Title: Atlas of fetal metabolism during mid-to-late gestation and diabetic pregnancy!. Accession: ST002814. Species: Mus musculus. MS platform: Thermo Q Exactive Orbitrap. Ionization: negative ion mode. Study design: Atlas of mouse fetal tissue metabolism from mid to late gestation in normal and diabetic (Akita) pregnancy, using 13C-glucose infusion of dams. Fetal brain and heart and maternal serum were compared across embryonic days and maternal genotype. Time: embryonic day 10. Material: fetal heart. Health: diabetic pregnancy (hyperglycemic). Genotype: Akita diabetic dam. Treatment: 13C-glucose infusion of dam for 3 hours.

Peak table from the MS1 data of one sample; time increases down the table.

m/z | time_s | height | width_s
148.0991 | 483 | 5.5e4 | 15
286.0056 | 483 | 5.1e4 | 16
301.1156 | 483 | 4.8e4 | 21
361.1023 | 483 | 4.3e4 | 15
202.0031 | 483 | 4.2e4 | 28
219.0510 | 483 | 4.1e4 | 53
287.1014 | 483 | 4.0e4 | 25
176.0277 | 483 | 3.8e4 | 12
156.0659 | 483 | 3.8e4 | 31
199.0245 | 483 | 3.7e4 | 34
235.0460 | 483 | 3.0e4 | 53
93.0335 | 483 | 2.5e4 | 258
103.0584 | 486 | 3.3e5 | 21
258.0388 | 486 | 3.3e5 | 18
293.0996 | 486 | 2.4e5 | 21
152.0014 | 486 | 2.1e5 | 21
476.1654 | 486 | 1.4e5 | 18
182.9374 | 486 | 1.3e5 | 28
294.1026 | 486 | 1.0e5 | 18
282.0293 | 486 | 9.2e4 | 28
189.0401 | 486 | 8.5e4 | 50
295.1059 | 486 | 8.4e4 | 18
188.9621 | 486 | 7.3e4 | 18
190.0355 | 486 | 7.2e4 | 47
169.0303 | 486 | 5.6e4 | 31
170.0337 | 486 | 5.1e4 | 25
652.1925 | 486 | 4.6e4 | 12
149.0489 | 486 | 4.4e4 | 12
96.9937 | 486 | 4.2e4 | 21
247.0938 | 486 | 4.0e4 | 34
327.0938 | 486 | 4.0e4 | 19
472.1368 | 486 | 3.6e4 | 12
99.0074 | 486 | 3.6e4 | 15
72.0080 | 486 | 3.4e4 | 15
127.0392 | 486 | 2.9e4 | 25
266.0417 | 486 | 2.8e4 | 28
146.0515 | 489 | 3.3e5 | 15
225.0645 | 489 | 2.9e5 | 18
152.0111 | 489 | 2.7e5 | 21
146.0900 | 489 | 2.5e5 | 15
135.0391 | 489 | 2.3e5 | 12
427.1255 | 489 | 2.0e5 | 18
168.0424 | 489 | 1.9e5 | 22
146.0335 | 489 | 1.8e5 | 15
659.2323 | 489 | 1.7e5 | 18
200.0689 | 489 | 1.6e5 | 18
294.0518 | 489 | 1.6e5 | 18
182.8987 | 489 | 1.4e5 | 28
147.0015 | 489 | 1.4e5 | 12
228.0642 | 489 | 1.3e5 | 18
280.0361 | 489 | 1.3e5 | 18
148.0319 | 489 | 1.2e5 | 15
95.9608 | 489 | 1.2e5 | 18
104.0617 | 489 | 1.2e5 | 21
316.0846 | 489 | 1.2e5 | 25
317.0880 | 489 | 1.2e5 | 21
148.0042 | 489 | 1.1e5 | 12
146.0535 | 489 | 1.0e5 | 24
96.9433 | 489 | 1.0e5 | 12
441.1049 | 489 | 1.0e5 | 18
365.1250 | 489 | 7.7e4 | 18
98.9728 | 489 | 7.2e4 | 18
842.2985 | 489 | 6.7e4 | 12
478.1720 | 489 | 6.1e4 | 18
695.2445 | 489 | 6.0e4 | 12
226.0485 | 489 | 5.4e4 | 19
182.9988 | 489 | 5.3e4 | 111
154.0264 | 489 | 5.1e4 | 22
512.1784 | 489 | 4.6e4 | 12
245.0565 | 489 | 3.8e4 | 15
500.1544 | 489 | 3.7e4 | 12
117.0547 | 489 | 3.6e4 | 66
186.0253 | 489 | 3.4e4 | 28
158.1261 | 489 | 3.3e4 | 60
548.1912 | 489 | 3.2e4 | 12
94.9551 | 489 | 2.7e4 | 73
164.9546 | 489 | 2.3e4 | 31
315.0812 | 492 | 2.6e5 | 21
168.0272 | 492 | 2.5e5 | 28
174.0878 | 492 | 2.3e5 | 22
146.0203 | 492 | 1.7e5 | 24
174.0644 | 492 | 1.6e5 | 16
211.0246 | 492 | 1.5e5 | 25
297.0830 | 492 | 1.5e5 | 22
182.9721 | 492 | 1.3e5 | 577
182.9911 | 492 | 1.2e5 | 72
351.0943 | 492 | 9.5e4 | 28
357.1343 | 492 | 9.0e4 | 28
147.0685 | 492 | 8.7e4 | 12
174.0124 | 492 | 8.6e4 | 16
132.0232 | 492 | 8.6e4 | 19
498.1481 | 492 | 6.5e4 | 18
96.9718 | 492 | 6.2e4 | 16
174.0706 | 492 | 5.2e4 | 19
96.9945 | 492 | 5.2e4 | 13
213.0166 | 492 | 5.1e4 | 19
244.1626 | 492 | 5.1e4 | 19
488.1625 | 492 | 5.0e4 | 31
397.1301 | 492 | 4.7e4 | 22
318.0914 | 492 | 4.2e4 | 15
283.0983 | 492 | 4.1e4 | 12
468.1301 | 492 | 4.1e4 | 25
174.0249 | 492 | 3.5e4 | 19
184.0011 | 492 | 3.3e4 | 25
237.0915 | 492 | 2.4e4 | 70
331.0464 | 492 | 2.3e4 | 18
114.0187 | 496 | 2.5e5 | 22
334.1260 | 496 | 1.8e5 | 19
132.0135 | 496 | 1.7e5 | 13
133.0512 | 496 | 1.5e5 | 465
132.0085 | 496 | 1.0e5 | 19
182.9296 | 496 | 6.7e4 | 110
131.0817 | 496 | 6.6e4 | 22
267.0727 | 496 | 6.0e4 | 50
133.0267 | 496 | 6.0e4 | 22
180.9517 | 496 | 5.8e4 | 31
462.1500 | 496 | 5.0e4 | 13
178.0541 | 496 | 4.9e4 | 13
279.0836 | 496 | 4.7e4 | 13
133.0731 | 496 | 4.3e4 | 22
382.1011 | 496 | 4.2e4 | 16
343.0916 | 496 | 3.3e4 | 13
337.1286 | 496 | 3.1e4 | 25
95.0042 | 496 | 2.2e4 | 75
315.0963 | 499 | 2.9e5 | 19
173.9799 | 499 | 2.0e5 | 19
301.0657 | 499 | 1.9e5 | 16
174.0325 | 499 | 1.6e5 | 19
174.0339 | 499 | 1.3e5 | 16
302.0691 | 499 | 1.1e5 | 16
175.0373 | 499 | 9.1e4 | 16
303.0725 | 499 | 8.9e4 | 16
116.0061 | 499 | 8.6e4 | 22
174.0560 | 499 | 7.0e4 | 19
283.1053 | 499 | 6.6e4 | 22
343.1279 | 499 | 6.5e4 | 16
174.0988 | 499 | 6.4e4 | 19
193.0136 | 499 | 4.3e4 | 16
182.9747 | 499 | 4.2e4 | 521
190.9914 | 499 | 2.8e4 | 38
117.0094 | 499 | 2.6e4 | 16
230.9863 | 499 | 2.4e4 | 61
181.0138 | 502 | 3.1e5 | 29
159.0292 | 502 | 2.7e5 | 31
132.0252 | 502 | 1.7e5 | 16
321.0878 | 502 | 9.7e4 | 25
132.0681 | 502 | 8.9e4 | 16
133.0269 | 502 | 7.7e4 | 16
305.9960 | 502 | 7.0e4 | 16
329.0608 | 502 | 6.2e4 | 13
132.0193 | 502 | 6.1e4 | 22
142.0501 | 502 | 5.6e4 | 34
247.0397 | 502 | 5.4e4 | 22
132.0215 | 502 | 4.5e4 | 19
236.0776 | 502 | 4.4e4 | 57
278.0523 | 502 | 3.8e4 | 16
147.0185 | 502 | 3.3e4 | 51
137.0236 | 502 | 3.2e4 | 29
323.0625 | 502 | 3.1e4 | 13
211.0012 | 502 | 2.6e4 | 16
152.0347 | 502 | 2.5e4 | 73
129.9994 | 502 | 2.3e4 | 333
182.0430 | 502 | 2.3e4 | 13
137.0347 | 502 | 1.8e4 | 19
287.0503 | 505 | 2.8e5 | 16
300.0494 | 505 | 2.3e5 | 26
154.0114 | 505 | 2.3e5 | 19
99.0077 | 505 | 1.2e5 | 16
366.0680 | 505 | 1.1e5 | 19
474.1471 | 505 | 1.1e5 | 19
289.0572 | 505 | 9.5e4 | 19
304.0446 | 505 | 9.1e4 | 16
184.0361 | 505 | 8.2e4 | 19
384.0789 | 505 | 7.6e4 | 16
343.1184 | 505 | 7.1e4 | 16
155.0147 | 505 | 6.2e4 | 16
337.0785 | 505 | 5.6e4 | 28
374.0864 | 505 | 4.1e4 | 19
206.0094 | 505 | 3.9e4 | 26
209.0128 | 505 | 3.3e4 | 16
216.0123 | 505 | 2.5e4 | 13
191.0381 | 505 | 2.3e4 | 25
304.0614 | 508 | 1.5e5 | 22
558.0648 | 508 | 1.4e5 | 19
308.0992 | 508 | 1.3e5 | 19
309.1026 | 508 | 6.4e4 | 19
346.0395 | 508 | 6.4e4 | 13
235.9944 | 508 | 5.5e4 | 13
364.0505 | 508 | 5.2e4 | 13
310.1058 | 508 | 5.1e4 | 13
208.0462 | 508 | 4.5e4 | 35
187.9876 | 508 | 4.1e4 | 16
314.1196 | 508 | 3.5e4 | 16
194.0041 | 508 | 3.5e4 | 13
156.0182 | 508 | 3.3e4 | 13
147.0344 | 508 | 3.3e4 | 35
392.0970 | 508 | 3.3e4 | 13
162.0401 | 508 | 3.2e4 | 76
236.9295 | 508 | 2.6e4 | 13
311.1089 | 508 | 2.3e4 | 13
274.1051 | 512 | 3.4e5 | 19
487.1004 | 512 | 2.7e5 | 19
165.0398 | 512 | 2.5e5 | 35
84.0080 | 512 | 2.5e5 | 523
85.0284 | 512 | 2.2e5 | 35
341.1092 | 512 | 2.2e5 | 32
390.9820 | 512 | 1.5e5 | 32
183.0303 | 512 | 1.2e5 | 29
280.1042 | 512 | 1.2e5 | 19
364.9854 | 512 | 1.2e5 | 35
382.9962 | 512 | 1.1e5 | 35
191.0098 | 512 | 8.1e4 | 26
496.0883 | 512 | 7.8e4 | 16
533.1363 | 512 | 7.7e4 | 19
191.0895 | 512 | 7.2e4 | 26
337.0418 | 512 | 7.1e4 | 22
294.9939 | 512 | 7.0e4 | 35
190.0139 | 512 | 6.9e4 | 22
224.0237 | 512 | 6.5e4 | 19
243.0988 | 512 | 6.4e4 | 22
191.0284 | 512 | 6.3e4 | 32
551.1470 | 512 | 5.5e4 | 16
158.9514 | 512 | 5.4e4 | 19
147.0767 | 512 | 5.2e4 | 38
207.0510 | 512 | 4.7e4 | 29
191.0266 | 512 | 4.1e4 | 32
428.0279 | 512 | 3.3e4 | 29
192.9878 | 512 | 3.2e4 | 13
129.0575 | 512 | 3.1e4 | 29
209.1104 | 512 | 3.1e4 | 22
371.9750 | 512 | 2.9e4 | 22
129.0235 | 512 | 2.9e4 | 26
442.9627 | 512 | 2.6e4 | 32
191.0309 | 512 | 2.5e4 | 22
147.0540 | 512 | 2.1e4 | 22
147.0057 | 512 | 2.0e4 | 22
129.0226 | 512 | 1.9e4 | 19
166.0656 | 512 | 1.8e4 | 19
208.9492 | 512 | 1.8e4 | 19
429.0586 | 515 | 2.9e5 | 19
363.0342 | 515 | 2.2e5 | 16
291.0129 | 515 | 1.9e5 | 19
273.0024 | 515 | 1.6e5 | 19
99.0077 | 515 | 1.5e5 | 13
381.0448 | 515 | 1.5e5 | 19
243.0877 | 515 | 1.0e5 | 19
372.9713 | 515 | 8.9e4 | 32
313.0046 | 515 | 8.9e4 | 32
260.0239 | 515 | 7.7e4 | 22
83.0128 | 515 | 7.4e4 | 35
152.9798 | 515 | 7.0e4 | 26
149.0332 | 515 | 5.5e4 | 35
213.0015 | 515 | 4.9e4 | 22
389.9858 | 515 | 3.8e4 | 29
198.9540 | 515 | 3.8e4 | 42
314.9586 | 515 | 3.5e4 | 16
468.9597 | 515 | 3.3e4 | 22
391.0331 | 515 | 3.1e4 | 19
365.0517 | 515 | 2.9e4 | 25
243.0488 | 515 | 2.8e4 | 16
498.1040 | 515 | 1.7e4 | 22
122.0238 | 518 | 1.8e5 | 42
427.0541 | 518 | 1.2e5 | 19
409.0436 | 518 | 1.1e5 | 19
355.0526 | 518 | 7.9e4 | 29
203.0670 | 518 | 6.8e4 | 29
326.0389 | 518 | 5.9e4 | 16
552.1460 | 518 | 5.2e4 | 13
147.0233 | 518 | 4.8e4 | 41
119.0239 | 518 | 4.7e4 | 16
424.0381 | 518 | 4.6e4 | 16
393.0952 | 518 | 4.5e4 | 16
190.9487 | 518 | 4.4e4 | 35
337.0560 | 518 | 4.1e4 | 16
146.9815 | 518 | 3.6e4 | 35
426.0569 | 518 | 3.4e4 | 13
328.0459 | 518 | 3.1e4 | 16
517.1126 | 518 | 3.1e4 | 13
115.0495 | 518 | 2.9e4 | 22
442.0486 | 518 | 2.8e4 | 13
293.0129 | 518 | 2.8e4 | 22
408.0473 | 518 | 2.1e4 | 13
128.9797 | 518 | 2.0e4 | 29
371.0471 | 518 | 1.9e4 | 22
181.0446 | 518 | 1.9e4 | 13
295.0678 | 518 | 1.9e4 | 13
611.0915 | 521 | 2.1e5 | 19
112.0394 | 521 | 1.5e5 | 29
178.0345 | 521 | 1.3e5 | 19
817.1118 | 521 | 1.2e5 | 16
443.0470 | 521 | 1.1e5 | 16
120.9799 | 521 | 1.1e5 | 16
515.0562 | 521 | 8.0e4 | 16
305.5442 | 521 | 7.0e4 | 16
288.0064 | 521 | 6.7e4 | 22
839.0938 | 521 | 6.0e4 | 16
130.0614 | 521 | 5.9e4 | 16
533.0668 | 521 | 5.8e4 | 16
421.1172 | 521 | 5.5e4 | 19
534.0655 | 521 | 4.8e4 | 13
177.0314 | 521 | 4.4e4 | 19
105.0183 | 521 | 3.9e4 | 116
265.9865 | 521 | 3.8e4 | 16
305.0423 | 521 | 3.6e4 | 13
217.0355 | 521 | 3.6e4 | 45
637.0590 | 521 | 3.3e4 | 13
191.0482 | 521 | 2.3e4 | 42
312.0083 | 521 | 2.2e4 | 26
253.9928 | 521 | 2.0e4 | 13
345.0107 | 521 | 2.0e4 | 13
632.0714 | 521 | 1.9e4 | 13
163.0242 | 524 | 2.8e5 | 23
364.0284 | 524 | 2.6e5 | 13
613.1405 | 524 | 2.5e5 | 19
172.0002 | 524 | 2.2e5 | 19
258.0389 | 524 | 1.7e5 | 19
382.0385 | 524 | 1.6e5 | 13
628.0578 | 524 | 1.4e5 | 22
190.0178 | 524 | 1.0e5 | 26
73.0284 | 524 | 8.0e4 | 42
304.0389 | 524 | 7.8e4 | 16
176.0278 | 524 | 6.5e4 | 29
229.0832 | 524 | 5.8e4 | 23
616.1505 | 524 | 4.4e4 | 19
397.0397 | 524 | 4.3e4 | 13
272.0038 | 524 | 4.2e4 | 16
448.1137 | 524 | 4.1e4 | 26
231.9984 | 524 | 4.0e4 | 16
247.9848 | 524 | 3.0e4 | 16
217.0158 | 524 | 2.6e4 | 25
385.0636 | 524 | 2.4e4 | 23
644.0249 | 524 | 1.8e4 | 16
243.0277 | 527 | 3.2e5 | 19
149.0359 | 527 | 9.6e4 | 23
171.0407 | 527 | 7.8e4 | 23
246.9684 | 527 | 6.9e4 | 19
260.9938 | 527 | 6.8e4 | 19
273.0387 | 527 | 6.4e4 | 19
253.0505 | 527 | 5.2e4 | 26
146.9829 | 527 | 4.3e4 | 26
189.0513 | 527 | 4.2e4 | 26
248.0415 | 527 | 3.7e4 | 29
120.0284 | 527 | 3.4e4 | 13
391.9813 | 527 | 3.3e4 | 26
232.0256 | 527 | 2.9e4 | 19
324.9460 | 527 | 2.6e4 | 16
156.9425 | 527 | 2.6e4 | 32
129.9923 | 527 | 2.3e4 | 13
206.0466 | 527 | 2.0e4 | 22
150.0392 | 527 | 1.9e4 | 16
202.0720 | 527 | 1.8e4 | 19
276.9322 | 527 | 1.8e4 | 19
86.0236 | 527 | 1.6e4 | 36
131.0252 | 527 | 1.5e4 | 26
351.0480 | 531 | 1.7e5 | 16
373.0300 | 531 | 9.4e4 | 13
184.9676 | 531 | 5.5e4 | 32
122.9667 | 531 | 3.6e4 | 32
421.0398 | 531 | 2.4e4 | 19
251.0040 | 531 | 2.2e4 | 19
466.0022 | 531 | 1.6e4 | 16
233.0309 | 531 | 1.6e4 | 23
120.0194 | 534 | 1.5e5 | 19
172.9575 | 534 | 1.1e5 | 42
233.0780 | 534 | 9.6e4 | 23
157.0136 | 534 | 7.8e4 | 23
140.0547 | 534 | 7.7e4 | 20
180.0040 | 534 | 7.3e4 | 16
201.9860 | 534 | 7.0e4 | 13
139.9924 | 534 | 5.5e4 | 10
310.0104 | 534 | 5.2e4 | 13
194.9055 | 534 | 4.9e4 | 23
116.9276 | 534 | 3.3e4 | 26
347.0402 | 537 | 3.2e5 | 16
161.9931 | 537 | 2.7e5 | 16
398.1309 | 537 | 2.3e5 | 23
177.0401 | 537 | 2.0e5 | 23
217.9890 | 537 | 1.9e5 | 13
239.0346 | 537 | 1.4e5 | 20
160.0244 | 537 | 1.4e5 | 20
351.1002 | 537 | 1.4e5 | 16
340.9979 | 537 | 1.1e5 | 10
123.0191 | 537 | 8.7e4 | 20
260.0893 | 537 | 8.5e4 | 20
223.9941 | 537 | 7.5e4 | 16
195.9691 | 537 | 6.9e4 | 16
179.9913 | 537 | 6.9e4 | 13
167.9967 | 537 | 6.5e4 | 20
350.0503 | 537 | 5.5e4 | 16
172.0246 | 537 | 4.8e4 | 55
141.0081 | 537 | 3.6e4 | 16
144.9668 | 537 | 3.1e4 | 13
164.0346 | 537 | 2.6e4 | 13
249.0156 | 537 | 1.9e4 | 16
188.0196 | 537 | 1.8e4 | 16
102.0268 | 540 | 2.8e5 | 16
167.0092 | 540 | 1.4e5 | 23
208.0248 | 540 | 1.0e5 | 16
103.0302 | 540 | 9.3e4 | 20
274.1415 | 540 | 8.2e4 | 17
